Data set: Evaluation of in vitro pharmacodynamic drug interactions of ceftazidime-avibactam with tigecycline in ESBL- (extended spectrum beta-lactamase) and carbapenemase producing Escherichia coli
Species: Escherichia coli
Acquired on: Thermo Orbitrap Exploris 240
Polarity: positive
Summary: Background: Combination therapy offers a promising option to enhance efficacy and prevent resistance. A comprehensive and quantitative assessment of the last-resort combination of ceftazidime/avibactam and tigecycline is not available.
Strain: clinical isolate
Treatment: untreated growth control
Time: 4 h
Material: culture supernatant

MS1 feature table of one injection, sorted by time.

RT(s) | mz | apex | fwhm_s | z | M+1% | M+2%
382 | 130.0496 | 2.2e6 | 8 | - | - | -
382 | 741.3991 | 1.3e6 | 6 | 1 | 36 | -
382 | 157.0969 | 1.1e6 | 8 | - | - | -
382 | 638.3384 | 9.7e5 | 7 | 1 | 44 | -
382 | 444.2445 | 9.6e5 | 10 | 1 | 18 | -
382 | 472.2756 | 8.8e5 | 8 | - | - | -
382 | 683.3706 | 8.6e5 | 20 | 1 | 36 | -
382 | 361.2095 | 6.8e5 | 6 | - | - | -
382 | 225.1232 | 6.6e5 | 15 | - | - | -
382 | 645.4166 | 5.7e5 | 6 | - | - | -
382 | 757.3729 | 5.5e5 | 6 | - | - | -
382 | 604.3056 | 5.3e5 | 10 | 1 | 42 | -
383 | 382.1944 | 5.2e6 | 7 | 1 | 21 | -
383 | 233.1420 | 1.2e6 | 14 | - | - | -
383 | 212.0374 | 8.9e5 | 7 | - | - | -
383 | 592.3540 | 6.4e5 | 6 | - | - | -
384 | 380.1924 | 2.3e6 | 8 | 1 | 20 | -
384 | 116.0897 | 1.7e6 | 6 | - | - | -
385 | 281.1492 | 3.2e6 | 7 | 1 | 15 | -
385 | 74.0599 | 2.0e6 | 9 | - | - | -
385 | 271.1051 | 1.1e6 | 8 | - | - | -
385 | 288.1913 | 9.5e5 | 27 | - | - | -
385 | 215.1458 | 7.9e5 | 11 | - | - | -
385 | 219.1336 | 5.8e5 | 52 | - | - | -
386 | 133.0315 | 5.2e6 | 10 | - | - | -
386 | 255.1311 | 3.5e6 | 9 | 1 | 11 | -
386 | 126.0772 | 1.5e6 | 7 | - | - | -
387 | 234.1463 | 1.4e6 | 10 | - | - | -
387 | 366.2019 | 8.3e5 | 8 | 1 | 34 | -
387 | 397.2553 | 6.6e5 | 12 | - | - | -
387 | 74.0586 | 6.0e5 | 11 | - | - | -
388 | 392.1845 | 6.1e6 | 6 | 1 | 16 | 3
388 | 90.0548 | 9.4e5 | 26 | - | - | -
388 | 354.1420 | 8.2e5 | 8 | - | - | -
388 | 530.3174 | 6.6e5 | 23 | 1 | 20 | -
388 | 414.1663 | 6.3e5 | 6 | - | - | -
390 | 187.1438 | 4.8e6 | 13 | - | - | -
390 | 195.0874 | 1.6e6 | 23 | - | - | -
390 | 346.1968 | 1.1e6 | 8 | - | - | -
390 | 97.0758 | 7.3e5 | 13 | - | - | -
390 | 488.2528 | 6.8e5 | 19 | 1 | 45 | -
390 | 415.2545 | 6.3e5 | 10 | - | - | -
391 | 456.2444 | 1.7e6 | 8 | 1 | 23 | -
391 | 419.2494 | 9.4e5 | 8 | 1 | 33 | -
391 | 556.3331 | 7.0e5 | 13 | - | - | -
391 | 387.2596 | 6.6e5 | 7 | - | - | -
392 | 521.2708 | 1.6e6 | 5 | 1 | 25 | -
392 | 313.1213 | 9.3e5 | 6 | - | - | -
392 | 376.1859 | 2.3e6 | 8 | 1 | 27 | -
392 | 432.1525 | 7.5e5 | 6 | - | - | -
393 | 73.0839 | 5.4e6 | 6 | - | - | -
393 | 133.0315 | 3.1e6 | 4 | - | - | -
393 | 462.2318 | 1.1e6 | 8 | - | - | -
393 | 148.0966 | 1.1e6 | 18 | - | - | -
393 | 416.1787 | 1.0e6 | 6 | 1 | 27 | -
393 | 175.1074 | 6.5e5 | 12 | - | - | -
393 | 478.2055 | 6.3e5 | 9 | - | - | -
393 | 74.0235 | 5.1e5 | 9 | - | - | -
394 | 331.1971 | 3.9e6 | 6 | 1 | 13 | -
394 | 412.1821 | 1.8e6 | 6 | 1 | 20 | -
394 | 455.2492 | 1.2e6 | 8 | 1 | 19 | -
394 | 353.1790 | 1.1e6 | 8 | - | - | -
394 | 344.1448 | 9.6e5 | 6 | - | - | -
394 | 199.1075 | 9.3e5 | 11 | - | - | -
394 | 369.1530 | 8.1e5 | 8 | - | - | -
394 | 545.3284 | 5.3e5 | 7 | - | - | -
394 | 301.1753 | 4.9e5 | 8 | - | - | -
395 | 448.2760 | 1.9e6 | 5 | 1 | 25 | -
395 | 529.2611 | 8.8e5 | 5 | 1 | 37 | -
395 | 214.1547 | 8.6e5 | 11 | - | - | -
395 | 241.1544 | 8.4e5 | 34 | - | - | -
395 | 598.3182 | 6.7e5 | 10 | - | - | -
395 | 289.1154 | 4.9e5 | 8 | - | - | -
396 | 245.1605 | 1.5e6 | 7 | - | - | -
396 | 118.1037 | 1.2e6 | 12 | - | - | -
396 | 173.1282 | 8.5e5 | 26 | - | - | -
397 | 529.2971 | 2.9e6 | 8 | 1 | 23 | -
397 | 83.0490 | 1.6e6 | 6 | - | - | -
397 | 518.3176 | 1.2e6 | 6 | 1 | 24 | -
397 | 319.2052 | 7.4e5 | 11 | - | - | -
397 | 405.1551 | 6.9e5 | 8 | - | - | -
397 | 435.2808 | 6.5e5 | 6 | - | - | -
397 | 646.3754 | 5.6e5 | 7 | - | - | -
397 | 403.2546 | 5.5e5 | 6 | - | - | -
398 | 326.1682 | 3.4e6 | 6 | 1 | 19 | -
398 | 342.1421 | 2.8e6 | 6 | 1 | 15 | -
398 | 421.2653 | 1.6e6 | 7 | 1 | 24 | -
398 | 119.0830 | 1.3e6 | 12 | - | - | -
398 | 516.3022 | 7.6e5 | 6 | 1 | 21 | -
398 | 82.0649 | 6.7e5 | 6 | - | - | -
398 | 629.3475 | 6.3e5 | 5 | - | - | -
398 | 607.3651 | 5.9e5 | 6 | - | - | -
398 | 551.2792 | 5.3e5 | 7 | - | - | -
399 | 338.1681 | 1.4e6 | 19 | - | - | -
399 | 661.3755 | 1.1e6 | 5 | - | - | -
399 | 308.1576 | 9.7e5 | 7 | - | - | -
399 | 324.1315 | 6.8e5 | 7 | - | - | -
399 | 340.1839 | 5.9e5 | 9 | - | - | -
399 | 653.3610 | 5.1e5 | 7 | - | - | -
399 | 523.2752 | 5.0e5 | 5 | - | - | -
